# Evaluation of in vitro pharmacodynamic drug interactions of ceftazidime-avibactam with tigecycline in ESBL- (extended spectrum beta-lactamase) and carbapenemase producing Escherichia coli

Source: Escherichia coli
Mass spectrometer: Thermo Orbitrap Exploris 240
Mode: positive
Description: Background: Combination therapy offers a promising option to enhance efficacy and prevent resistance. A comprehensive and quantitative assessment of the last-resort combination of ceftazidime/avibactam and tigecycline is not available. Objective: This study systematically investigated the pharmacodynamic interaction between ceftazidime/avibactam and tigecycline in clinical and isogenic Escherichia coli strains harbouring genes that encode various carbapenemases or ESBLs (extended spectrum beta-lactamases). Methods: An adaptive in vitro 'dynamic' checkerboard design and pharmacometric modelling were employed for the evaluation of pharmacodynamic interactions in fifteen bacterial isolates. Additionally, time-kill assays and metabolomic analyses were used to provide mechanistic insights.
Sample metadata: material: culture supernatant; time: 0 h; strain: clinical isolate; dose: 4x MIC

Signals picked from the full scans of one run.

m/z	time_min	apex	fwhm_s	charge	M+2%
132.9870	8.24	6.8e5	4	-	-
513.9504	8.24	6.3e5	6	-	-
352.8972	8.25	7.6e6	8	1	34
634.8750	8.25	7.5e6	6	1	5
556.8591	8.25	7.0e6	7	-	-
624.8463	8.25	5.7e6	7	1	31
702.8623	8.25	5.4e6	6	1	-
692.8335	8.25	4.3e6	7	-	-
770.8495	8.25	3.1e6	6	1	5
760.8207	8.25	3.1e6	6	1	31
614.8175	8.25	2.4e6	8	1	70
558.8558	8.25	2.2e6	7	-	-
70.0648	8.25	1.9e6	6	-	-
682.8047	8.25	1.7e6	8	1	72
750.7919	8.25	1.3e6	7	-	-
694.8303	8.25	1.3e6	7	-	-
818.7793	8.25	9.2e5	7	1	78
331.0850	8.25	7.0e5	5	-	-
294.9386	8.27	4.2e6	7	1	-
160.0343	8.27	3.9e6	8	-	-
828.8080	8.27	1.9e6	6	1	33
838.8367	8.27	1.8e6	6	1	-
296.0090	8.30	1.4e6	7	1	-
162.0500	8.30	1.3e6	8	-	-
752.7888	8.30	9.4e5	7	1	-
134.0187	8.30	7.6e5	8	-	-
312.0403	8.30	6.8e5	7	-	-
176.0656	8.31	1.9e6	8	-	-
226.9572	8.31	6.8e5	7	-	-
82.9447	8.33	7.4e6	9	-	-
410.8559	8.33	4.5e6	11	1	64
478.8432	8.33	3.3e6	9	1	72
546.8303	8.33	2.9e6	9	-	-
166.0861	8.33	2.7e6	6	-	-
548.8273	8.33	1.9e6	9	-	-
395.0774	8.33	1.6e6	6	1	-
284.9098	8.33	1.3e6	10	-	-
604.7888	8.33	1.2e6	7	-	-
373.0956	8.33	9.6e5	5	1	-
463.0647	8.33	9.3e5	5	-	-
